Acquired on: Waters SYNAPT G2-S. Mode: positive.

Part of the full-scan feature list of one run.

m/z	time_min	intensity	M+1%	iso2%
389.197	13.54	1.7e3	-	-
109.101	13.54	1.6e3	-	-
814.624	13.54	1.5e3	-	-
655.466	13.54	1.4e3	61	-
407.275	13.54	1.4e3	-	-
453.171	13.54	1.4e3	-	-
699.451	13.54	1.4e3	-	-
547.507	13.54	1.3e3	-	-
362.236	13.54	1.3e3	-	-
313.220	13.54	1.3e3	-	-
382.205	13.54	1.2e3	-	-
814.686	13.54	1.2e3	-	-
205.195	13.54	1.2e3	-	-
378.208	13.54	1.2e3	-	-
165.164	13.54	1.1e3	-	-
151.148	13.54	1.1e3	-	-
223.206	13.54	1.0e3	-	-
366.268	13.54	1.0e3	-	-
423.254	13.54	1.0e3	-	-
631.622	13.54	9.7e2	-	-
107.085	13.54	9.5e2	-	-
139.109	13.54	8.8e2	-	-
137.132	13.54	8.3e2	-	-
694.444	13.54	7.7e2	-	-
859.600	13.54	7.4e2	-	-
842.601	13.54	7.2e2	-	-
208.155	13.54	7.0e2	-	-
164.118	13.54	7.0e2	-	-
781.620	13.54	6.1e2	-	-
429.090	13.54	5.9e2	-	-
216.124	13.54	5.7e2	-	-
335.126	13.54	5.7e2	-	-
849.626	13.54	5.6e2	-	-
153.114	13.56	3.8e3	-	-
538.397	13.56	2.3e3	43	-
163.098	13.56	1.9e3	-	-
149.082	13.56	1.9e3	-	-
365.269	13.56	1.8e3	-	-
373.220	13.56	1.7e3	-	-
192.124	13.56	1.5e3	-	-
180.125	13.56	1.4e3	-	-
112.087	13.56	1.4e3	-	-
179.129	13.56	1.3e3	-	-
152.118	13.56	1.3e3	-	-
773.590	13.56	1.3e3	-	-
509.195	13.56	1.1e3	-	-
745.444	13.56	1.1e3	-	-
460.238	13.56	1.0e3	-	-
525.170	13.56	9.9e2	-	-
824.552	13.56	9.6e2	-	-
669.965	13.56	8.7e2	-	-
148.087	13.56	8.2e2	-	-
457.184	13.56	7.7e2	-	-
671.439	13.56	6.2e2	-	-
189.113	13.56	6.1e2	-	-
133.064	13.56	5.7e2	-	-
249.184	13.58	2.3e3	-	-
441.208	13.58	1.4e3	-	-
672.432	13.58	1.3e3	-	-
397.332	13.58	1.1e3	-	-
217.111	13.58	7.3e2	-	-
661.510	13.58	5.4e2	-	-
775.614	13.59	1.2e3	-	-
162.102	13.59	9.1e2	-	-
130.159	13.59	9.0e2	-	-
128.118	13.59	7.4e2	-	-
577.520	13.59	6.0e2	-	-
650.421	13.61	1.6e3	61	-
385.331	13.61	7.7e2	-	-
114.103	13.61	7.6e2	-	-
123.092	13.61	6.7e2	-	-
668.618	13.63	3.6e3	43	-
850.558	13.63	3.3e3	-	-
177.119	13.63	1.0e3	-	-
176.093	13.63	8.6e2	-	-
515.404	13.63	8.4e2	-	-
173.081	13.63	6.4e2	-	-
165.077	13.63	6.2e2	-	-
948.198	13.64	1.7e3	-	-
774.599	13.64	1.6e3	-	-
628.407	13.64	1.5e3	62	-
813.616	13.66	2.0e3	-	-
427.338	13.66	1.0e3	-	-
471.366	13.66	8.2e2	-	-
226.952	13.66	5.7e2	-	-
219.174	13.66	5.2e2	-	-
444.306	13.66	5.0e2	-	-
310.310	13.68	2.4e3	-	-
796.611	13.68	7.8e2	-	-
773.513	13.68	6.2e2	-	-
135.067	13.68	5.1e2	-	-
606.393	13.70	2.1e3	66	-
167.129	13.70	1.2e3	-	-
419.207	13.70	9.6e2	-	-
785.581	13.70	8.8e2	-	-
383.314	13.70	7.1e2	-	-
603.918	13.70	7.1e2	-	-
193.145	13.70	6.6e2	-	-
967.690	13.70	6.0e2	-	-
505.346	13.70	4.9e2	-	-
507.362	13.71	1.1e3	-	-
849.560	13.71	1.0e3	-	-
418.326	13.71	8.8e2	-	-
181.145	13.71	8.8e2	-	-
900.567	13.71	6.4e2	-	-
204.958	13.71	6.3e2	-	-
945.198	13.73	3.3e3	84	-
833.613	13.73	2.7e3	-	-
584.381	13.73	2.1e3	78	-
404.314	13.73	1.4e3	-	-
495.339	13.73	1.3e3	46	-
318.938	13.73	1.1e3	-	-
272.944	13.73	9.9e2	-	-
463.247	13.73	8.9e2	-	-
416.787	13.73	6.1e2	-	-
417.205	13.75	2.2e3	-	-
611.422	13.75	1.4e3	64	-
361.271	13.75	1.1e3	-	-
101.025	13.75	9.4e2	-	-
215.127	13.75	7.9e2	-	-
441.298	13.75	7.1e2	-	-
392.282	13.76	3.3e3	-	-
209.934	13.76	2.8e3	-	-
929.224	13.76	2.3e3	-	-
417.322	13.76	1.7e3	59	-
291.267	13.76	1.3e3	-	-
896.542	13.76	1.0e3	60	-
210.935	13.76	8.7e2	-	-
745.589	13.76	7.0e2	-	-
148.035	13.76	6.0e2	-	-
182.963	13.78	5.4e3	-	-
562.368	13.78	2.2e3	64	-
445.236	13.78	2.0e3	39	-
479.332	13.78	1.8e3	-	-
331.248	13.78	1.6e3	-	-
431.221	13.78	1.5e3	-	-
504.344	13.78	1.5e3	-	-
351.216	13.78	1.4e3	-	-
845.529	13.78	1.3e3	-	-
146.030	13.78	1.1e3	-	-
141.051	13.78	1.1e3	-	-
227.944	13.78	1.0e3	-	-
418.207	13.78	1.0e3	-	-
250.953	13.78	9.5e2	-	-
498.357	13.78	8.9e2	-	-
196.156	13.78	8.0e2	-	-
154.134	13.78	7.7e2	-	-
243.000	13.78	7.1e2	-	-
211.932	13.78	7.0e2	-	-
797.602	13.78	6.1e2	-	-
899.744	13.78	5.3e2	-	-
223.989	13.80	4.6e3	-	-
506.358	13.80	3.7e3	-	-
130.017	13.80	1.3e3	-	-
266.928	13.80	1.3e3	-	-
404.816	13.80	8.6e2	-	-
405.319	13.80	8.2e2	-	-
124.039	13.80	8.0e2	-	-
243.997	13.80	7.0e2	-	-
117.991	13.80	6.9e2	-	-
166.046	13.80	5.5e2	-	-
391.780	13.82	4.6e3	-	-
200.973	13.82	2.7e3	-	-
947.198	13.82	2.6e3	-	-
872.572	13.82	2.1e3	-	-
540.353	13.82	2.1e3	60	-
392.781	13.82	2.0e3	41	-
225.987	13.82	1.5e3	-	-
218.983	13.82	1.1e3	-	-
406.171	13.82	1.1e3	-	-
171.025	13.82	1.0e3	-	-
478.328	13.83	6.7e3	-	-
844.527	13.83	2.5e3	-	-
183.964	13.83	2.0e3	-	-
184.960	13.83	1.8e3	-	-
224.990	13.83	1.5e3	-	-
334.915	13.83	1.4e3	-	-
420.188	13.83	1.3e3	-	-
456.759	13.83	1.3e3	-	-
141.001	13.83	1.0e3	-	-
312.920	13.83	8.4e2	-	-
110.009	13.86	6.9e3	16	18
128.019	13.86	6.7e3	-	-
399.769	13.86	6.4e3	47	-
100.025	13.86	5.0e3	-	-
216.950	13.86	3.2e3	-	-
123.040	13.86	2.9e3	-	-
239.966	13.86	2.5e3	-	-
118.035	13.86	2.5e3	-	-
422.761	13.86	2.3e3	65	-
151.035	13.86	2.2e3	-	-
930.224	13.86	2.1e3	89	-
425.295	13.86	1.9e3	-	-
241.999	13.86	1.8e3	-	-
328.897	13.86	1.5e3	-	-
184.885	13.86	1.5e3	-	-
129.021	13.86	1.4e3	-	-
461.213	13.86	9.0e2	-	-
402.902	13.86	8.5e2	-	-
125.986	13.88	7.2e3	-	-
